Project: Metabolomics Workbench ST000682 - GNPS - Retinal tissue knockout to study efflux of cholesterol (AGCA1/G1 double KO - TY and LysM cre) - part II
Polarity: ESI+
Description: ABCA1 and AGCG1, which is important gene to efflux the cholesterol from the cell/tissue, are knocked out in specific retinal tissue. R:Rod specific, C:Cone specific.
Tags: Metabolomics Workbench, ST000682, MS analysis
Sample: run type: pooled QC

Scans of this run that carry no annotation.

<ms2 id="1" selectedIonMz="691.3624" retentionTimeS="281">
<masses>666.368 621.312 659.268 623.314 511.192 510.191 691.365 71.062 567.255 509.187 455.129 454.124 453.125</masses>
<heights>100 54 49 49 27 18 17 14 12 11 10 8 4</heights>
</ms2>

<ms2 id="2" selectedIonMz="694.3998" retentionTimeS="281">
<masses>694.399 666.368 621.312 659.268 74.098 623.318 511.190 691.365 579.531 510.190 509.185 567.266 565.252 453.127 454.123 455.137 622.324 567.244 566.260</masses>
<heights>100 44 27 25 22 20 13 13 7 7 5 3 3 2 2 2 2 2 1</heights>
</ms2>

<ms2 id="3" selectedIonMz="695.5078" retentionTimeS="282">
<masses>695.503 666.366 621.312 659.265 623.320 579.531 691.364 511.194 74.098 567.255 510.189 580.532 509.187 131.086 622.316 693.289 566.259 565.232 565.261 145.101 510.211 119.085</masses>
<heights>100 19 13 10 8 6 6 5 5 3 2 2 2 1 1 1 1 1 1 1 1 1</heights>
</ms2>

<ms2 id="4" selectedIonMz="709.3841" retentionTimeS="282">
<masses>695.504 88.113 694.401 621.307 89.116 695.395 666.369 659.265 707.163 623.319 89.071 691.365 579.539</masses>
<heights>100 78 36 19 18 15 11 7 4 4 4 3 3</heights>
</ms2>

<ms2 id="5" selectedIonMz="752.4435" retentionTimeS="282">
<masses>709.419 132.139 752.442 719.281 738.418 695.502 621.312 737.290</masses>
<heights>100 54 22 18 17 6 5 4</heights>
</ms2>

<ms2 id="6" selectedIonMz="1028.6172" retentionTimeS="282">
<masses>709.420 621.311 638.338 752.438 719.282 738.419 132.138 1028.626 695.511 565.253</masses>
<heights>100 88 58 34 16 16 15 12 4 3</heights>
</ms2>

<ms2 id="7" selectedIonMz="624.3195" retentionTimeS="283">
<masses>624.321 512.195 568.257 511.191 567.252 456.131 455.128 510.189 224.055 280.118 337.184 336.180 223.052 281.122 272.210 225.058 454.127 338.186 279.114 273.213 435.159 335.177</masses>
<heights>100 17 16 12 5 4 4 2 2 2 2 2 2 2 2 1 1 1 1 1 1 1</heights>
</ms2>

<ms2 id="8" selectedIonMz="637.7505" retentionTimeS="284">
<masses>621.310 509.186 565.249 453.123 335.178 279.115 223.052 271.206</masses>
<heights>100 37 30 11 8 6 5 5</heights>
</ms2>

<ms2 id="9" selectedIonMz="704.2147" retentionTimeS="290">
<masses>621.313 509.187 565.247 453.122 223.052 279.114 335.179 271.207 704.212 638.338 397.061</masses>
<heights>100 60 37 20 11 9 7 6 5 4 4</heights>
</ms2>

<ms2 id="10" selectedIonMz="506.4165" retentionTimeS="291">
<masses>506.422 88.113 228.204 123.078 489.321 59.063</masses>
<heights>100 77 3 3 3 3</heights>
</ms2>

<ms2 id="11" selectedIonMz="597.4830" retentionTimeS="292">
<masses>597.489 506.419 313.275 59.064 506.330 506.263 506.307 562.431 562.460 319.141 145.100 131.086 311.261 201.164 488.443 367.282</masses>
<heights>100 30 12 2 2 2 1 1 1 1 1 1 1 1 1 1</heights>
</ms2>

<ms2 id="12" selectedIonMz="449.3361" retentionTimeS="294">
<masses>413.267 59.063 301.143 449.339 366.267</masses>
<heights>100 52 21 19 3</heights>
</ms2>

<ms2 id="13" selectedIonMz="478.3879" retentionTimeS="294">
<masses>458.422 88.113 325.310 413.265 478.391 449.338 174.149</masses>
<heights>100 43 25 24 14 7 5</heights>
</ms2>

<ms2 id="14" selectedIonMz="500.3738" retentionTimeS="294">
<masses>458.421 478.391 413.269 325.312 449.335 301.141</masses>
<heights>100 23 22 22 5 4</heights>
</ms2>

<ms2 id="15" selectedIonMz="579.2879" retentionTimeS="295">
<masses>458.419 301.142 478.389 413.267 325.308 449.340 579.293 483.367 500.377</masses>
<heights>100 48 24 21 19 9 6 4 3</heights>
</ms2>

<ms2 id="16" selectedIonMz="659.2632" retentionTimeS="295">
<masses>301.141 458.421 659.268 478.390 325.309 413.268 579.288 483.360 449.341 478.447 500.392 579.492 449.358 579.411 579.375</masses>
<heights>100 99 87 28 21 18 9 8 6 6 6 4 3 3 3</heights>
</ms2>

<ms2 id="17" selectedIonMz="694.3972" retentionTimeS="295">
<masses>413.266 659.269 301.141 694.399 458.425 691.413 579.532 74.098 579.282 691.498 478.366 691.363 325.306 478.396 449.344 579.373 691.452 691.607</masses>
<heights>100 76 61 53 38 24 14 12 8 7 6 5 5 5 4 4 4 3</heights>
</ms2>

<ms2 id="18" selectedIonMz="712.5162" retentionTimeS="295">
<masses>413.265 694.405 659.266 712.521 301.140 458.424 579.528 88.113 691.415 694.519 691.382 579.313 691.513 478.387 579.443 413.308 691.458 659.540 325.315 579.574 659.455 478.414</masses>
<heights>100 92 87 73 60 51 32 22 21 16 13 9 8 7 5 5 5 5 4 4 4 3</heights>
</ms2>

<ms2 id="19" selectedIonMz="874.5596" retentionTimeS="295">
<masses>712.519 413.269 659.272 694.403 301.142 458.416 579.544 597.499 691.400 857.510 691.425 694.523 712.568 478.387 597.470 712.430 59.062 691.476 313.276 659.412 478.413 691.517</masses>
<heights>100 91 76 72 37 33 32 26 17 16 15 12 12 10 8 7 5 5 5 5 4 4</heights>
</ms2>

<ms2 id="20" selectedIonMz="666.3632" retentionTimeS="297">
<masses>625.409 642.438 666.370 621.313 505.355 385.295</masses>
<heights>100 44 19 7 6 5</heights>
</ms2>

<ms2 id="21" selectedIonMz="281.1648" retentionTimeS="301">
<masses>149.022 151.027 150.026 207.091 281.166 121.029</masses>
<heights>100 33 27 4 4 4</heights>
</ms2>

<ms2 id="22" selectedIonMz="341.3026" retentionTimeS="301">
<masses>149.023 151.028 150.025 207.091 281.166</masses>
<heights>100 63 50 13 11</heights>
</ms2>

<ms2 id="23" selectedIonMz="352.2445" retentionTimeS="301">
<masses>149.023 341.359 151.028 74.096 150.027 281.165 207.093 341.099 341.300 247.062 341.126 341.158 87.042 335.183 59.052 191.077 281.199 206.086 153.073 152.062 86.097 205.096</masses>
<heights>100 88 71 55 50 23 17 15 8 7 7 6 6 5 5 4 4 4 3 3 3 3</heights>
</ms2>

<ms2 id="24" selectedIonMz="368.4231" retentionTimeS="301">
<masses>352.359 368.427 341.361 149.023 151.027 150.027 88.113 341.095 351.233 101.058 281.162 352.259 335.203 207.090 281.183 352.228 352.314 165.067 89.117 341.394</masses>
<heights>100 55 27 19 17 14 13 13 9 8 8 8 5 5 4 4 4 4 3 3</heights>
</ms2>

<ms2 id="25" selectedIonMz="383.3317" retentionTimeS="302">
<masses>368.427 383.328 352.357 301.143 341.363 368.257 351.240 341.095 352.268 149.023 150.027 151.026 368.390 341.108 341.222 368.365 352.250 135.121 351.343 341.253 341.309 279.101</masses>
<heights>100 94 90 36 31 15 10 9 9 9 8 7 7 6 6 6 5 5 5 5 4 4</heights>
</ms2>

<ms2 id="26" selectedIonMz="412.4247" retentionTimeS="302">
<masses>383.331 352.358 368.426 301.140 341.357 59.063 395.389 341.091 395.256 368.269 383.277 351.243 151.029 368.369 383.129 395.276 87.045 207.086 395.346</masses>
<heights>100 57 44 36 12 10 9 9 9 7 6 6 6 5 4 4 4 3 3</heights>
</ms2>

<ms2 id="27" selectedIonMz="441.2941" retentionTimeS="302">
<masses>433.334 149.023 383.330 368.425 352.358 301.140 395.393 275.162 383.236 341.364 307.197 368.375 412.412 289.183 293.173 412.298 433.396 351.227 424.388 412.373 88.112 167.033</masses>
<heights>100 74 54 29 27 24 9 8 8 8 8 7 6 6 5 5 5 4 4 4 4 4</heights>
</ms2>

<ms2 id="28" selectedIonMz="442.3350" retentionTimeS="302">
<masses>433.334 383.328 149.023 368.434 352.361 301.136 412.305 395.391 307.193 275.167 59.053 425.306 341.358 442.338 293.175 395.264 412.383 351.236 424.364 412.288 175.132 412.425</masses>
<heights>100 49 33 29 24 17 17 12 9 9 9 8 8 8 8 7 6 4 4 4 4 3</heights>
</ms2>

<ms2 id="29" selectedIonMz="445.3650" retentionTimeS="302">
<masses>433.331 441.305 383.331 442.304 352.356 368.422 149.024 441.278 442.349 441.341 352.244 395.376 412.289 341.355 301.148 425.298 368.403 293.179 425.323 441.372 59.062 383.126</masses>
<heights>100 41 41 35 30 22 20 19 18 17 14 12 12 12 12 12 9 9 8 7 6 6</heights>
</ms2>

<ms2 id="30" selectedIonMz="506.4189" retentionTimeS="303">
<masses>433.331 441.296 383.317 441.312 442.307 352.362 301.139 383.339 506.423 88.111 445.375 425.304 293.176 445.236 368.431 425.355 412.289 412.351 442.353 445.279 149.021 341.293</masses>
<heights>100 35 29 27 25 25 21 19 19 18 16 15 15 14 14 12 11 11 11 9 9 9</heights>
</ms2>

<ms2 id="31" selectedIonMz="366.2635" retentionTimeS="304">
<masses>88.113 340.358 149.024 366.266</masses>
<heights>100 41 13 7</heights>
</ms2>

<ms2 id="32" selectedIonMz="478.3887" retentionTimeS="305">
<masses>413.267 88.113 149.023 391.287 478.391 301.143 167.035 279.159</masses>
<heights>100 68 27 17 16 6 3 3</heights>
</ms2>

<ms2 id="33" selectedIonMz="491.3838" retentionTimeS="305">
<masses>413.267 478.387 59.063 391.285 491.389 149.023 301.142 478.238</masses>
<heights>100 34 33 24 22 13 6 5</heights>
</ms2>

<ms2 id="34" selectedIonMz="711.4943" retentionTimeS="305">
<masses>675.544 184.073 653.453 413.268 519.365 59.062 670.471 385.295 675.445 478.392 675.406 501.365 239.237 491.397 670.551 670.504 391.297</masses>
<heights>100 65 33 31 17 15 13 12 11 10 6 5 5 5 4 4 3</heights>
</ms2>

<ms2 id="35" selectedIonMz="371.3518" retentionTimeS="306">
<masses>59.062 129.053 57.073 69.071 111.041 88.113</masses>
<heights>100 10 10 9 6 3</heights>
</ms2>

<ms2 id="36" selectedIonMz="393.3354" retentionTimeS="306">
<masses>149.022 150.026 151.026 393.333 167.034 168.039 169.037 380.273 371.212 280.163 195.123 380.233 371.318 353.328 251.043 71.086 57.070 281.161 380.379</masses>
<heights>100 91 58 39 17 15 14 9 9 8 8 6 6 5 5 4 4 4 4</heights>
</ms2>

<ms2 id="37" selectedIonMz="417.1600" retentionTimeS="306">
<masses>149.023 150.027 417.156 393.292 151.028 393.330 169.036 147.117 167.033 168.038 393.398 228.999 279.112 380.277 281.185 281.174 223.049 371.229 251.040 57.075 371.204 195.123</masses>
<heights>100 92 67 55 53 46 15 14 12 11 10 9 9 9 7 6 5 5 4 4 4 4</heights>
</ms2>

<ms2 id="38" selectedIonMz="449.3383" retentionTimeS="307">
<masses>59.063 449.336 417.160 393.330 429.245 393.285</masses>
<heights>100 28 10 6 4 3</heights>
</ms2>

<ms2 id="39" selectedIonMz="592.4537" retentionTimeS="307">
<masses>592.450 449.337 417.159 487.228 487.250 393.298 429.232 393.336 165.031 361.096 487.412 487.335 393.354 229.005 147.019 418.315 380.269 449.267 431.381 534.369 305.027 429.348</masses>
<heights>100 32 24 5 5 4 4 4 3 3 2 2 2 2 2 2 2 2 2 1 1 1</heights>
</ms2>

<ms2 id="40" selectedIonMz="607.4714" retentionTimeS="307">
<masses>592.450 449.342 417.159 487.237</masses>
<heights>100 14 13 5</heights>
</ms2>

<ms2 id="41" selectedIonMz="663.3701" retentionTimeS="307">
<masses>592.453 417.159 449.336 663.368 487.241 59.063</masses>
<heights>100 11 10 8 6 5</heights>
</ms2>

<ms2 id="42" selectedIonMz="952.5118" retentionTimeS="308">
<masses>930.527 876.551 952.505 745.513 207.998 843.490 865.472 723.533</masses>
<heights>100 45 22 15 5 4 4 3</heights>
</ms2>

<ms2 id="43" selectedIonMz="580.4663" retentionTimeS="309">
<masses>353.361 301.137 540.448 302.143 523.416 337.218 523.401 191.105 351.280 520.356 59.061 165.100 235.104 253.104 540.389 271.115 520.398 353.232 520.442 520.316 149.099 413.309</masses>
<heights>100 79 75 68 43 34 29 24 23 23 22 20 18 18 18 17 17 16 16 16 14 13</heights>
</ms2>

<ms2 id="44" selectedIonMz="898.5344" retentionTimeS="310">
<masses>723.541 623.505 701.559 808.511 898.538 664.465 540.474 678.507 649.511</masses>
<heights>100 92 67 66 27 19 10 4 4</heights>
</ms2>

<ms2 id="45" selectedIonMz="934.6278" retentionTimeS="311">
<masses>623.505 934.635 723.540 900.564 808.511 898.535 883.537 701.559 876.564</masses>
<heights>100 25 20 18 13 13 12 10 4</heights>
</ms2>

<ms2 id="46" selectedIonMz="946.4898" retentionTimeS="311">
<masses>623.504 946.489 934.649 900.557 723.546 898.532 883.542 808.513 531.219 701.563 876.558 749.430 693.372 637.301 859.443 715.468</masses>
<heights>100 32 29 22 20 16 14 14 13 10 10 8 5 4 4 3</heights>
</ms2>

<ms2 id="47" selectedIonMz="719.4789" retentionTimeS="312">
<masses>301.141 700.492 219.174 702.453 579.283 702.429 641.414 700.592 700.546 579.360 184.073 579.318 579.510 579.422</masses>
<heights>100 80 41 14 10 9 7 7 7 6 5 3 3 3</heights>
</ms2>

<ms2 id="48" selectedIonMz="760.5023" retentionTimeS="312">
<masses>760.496 702.566 700.496 719.456 301.142 184.073 219.174 702.447 619.471 700.562 575.509 701.562 719.602 719.565 579.300 641.429 59.062 441.298 579.459 517.426 700.412 719.285</masses>
<heights>100 88 63 61 50 45 43 30 26 13 13 12 10 9 8 7 7 5 5 5 4 4</heights>
</ms2>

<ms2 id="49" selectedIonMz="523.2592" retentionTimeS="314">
<masses>523.263 159.081 340.357 350.343 159.020 215.084 131.086 253.123 107.051 131.049 144.058 133.065</masses>
<heights>100 66 60 21 11 10 9 8 4 3 3 2</heights>
</ms2>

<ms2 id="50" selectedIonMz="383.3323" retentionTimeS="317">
<masses>352.357 149.022 383.331 301.141 366.369 352.243</masses>
<heights>100 99 51 17 6 6</heights>
</ms2>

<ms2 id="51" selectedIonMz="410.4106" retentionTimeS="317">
<masses>352.356 383.332 149.023 301.140 59.063 132.138 366.375 352.259 150.028</masses>
<heights>100 71 37 21 12 7 7 4 3</heights>
</ms2>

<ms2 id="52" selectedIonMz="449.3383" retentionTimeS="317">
<masses>59.063 449.338 352.358 383.331 410.281 301.142</masses>
<heights>100 45 16 15 6 4</heights>
</ms2>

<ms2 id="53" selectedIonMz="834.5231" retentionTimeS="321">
<masses>828.554 834.521 649.517 623.504 184.073 810.501 812.532 693.480 669.490 671.491 795.521 778.542</masses>
<heights>100 85 62 39 17 16 14 14 12 6 4 3</heights>
</ms2>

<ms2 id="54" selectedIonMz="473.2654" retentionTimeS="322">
<masses>413.267 391.288 149.024 301.141 473.260 279.164 59.064</masses>
<heights>100 15 12 9 5 4 3</heights>
</ms2>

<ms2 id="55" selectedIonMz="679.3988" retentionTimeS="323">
<masses>621.341 653.434 59.063 413.267 509.184 565.251 621.430 415.185 478.389</masses>
<heights>100 50 24 9 6 5 4 4 3</heights>
</ms2>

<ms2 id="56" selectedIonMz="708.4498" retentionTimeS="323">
<masses>679.370 621.337 653.438 88.113 413.265</masses>
<heights>100 46 15 10 3</heights>
</ms2>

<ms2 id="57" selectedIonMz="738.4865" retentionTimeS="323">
<masses>679.367 708.413 621.342 738.491 653.439 413.272</masses>
<heights>100 72 33 21 12 3</heights>
</ms2>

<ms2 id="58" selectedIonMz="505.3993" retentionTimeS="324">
<masses>469.347 429.370 59.063 165.090 205.120</masses>
<heights>100 88 32 11 4</heights>
</ms2>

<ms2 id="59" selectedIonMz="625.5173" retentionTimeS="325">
<masses>469.347 429.372 625.516 505.403 505.451 505.429 339.284 59.062 165.092 505.474 505.351 470.373 133.103</masses>
<heights>100 80 68 26 15 13 7 4 4 4 4 4 3</heights>
</ms2>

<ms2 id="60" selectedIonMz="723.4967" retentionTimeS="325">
<masses>689.560 184.073 625.519 469.353 429.370 505.443</masses>
<heights>100 50 11 10 9 3</heights>
</ms2>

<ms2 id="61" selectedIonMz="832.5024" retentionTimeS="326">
<masses>804.556 599.500 184.073 832.503 788.541 689.561</masses>
<heights>100 26 22 13 5 3</heights>
</ms2>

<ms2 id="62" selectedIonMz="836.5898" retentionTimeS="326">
<masses>804.555 832.514 599.506 651.538 184.073 778.531 800.522 689.559</masses>
<heights>100 22 20 14 9 7 3 3</heights>
</ms2>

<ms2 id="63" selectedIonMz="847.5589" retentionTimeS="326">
<masses>804.552 836.539 651.530 832.510 599.507 847.559 778.544 184.073 788.542</masses>
<heights>100 32 25 20 15 14 9 6 4</heights>
</ms2>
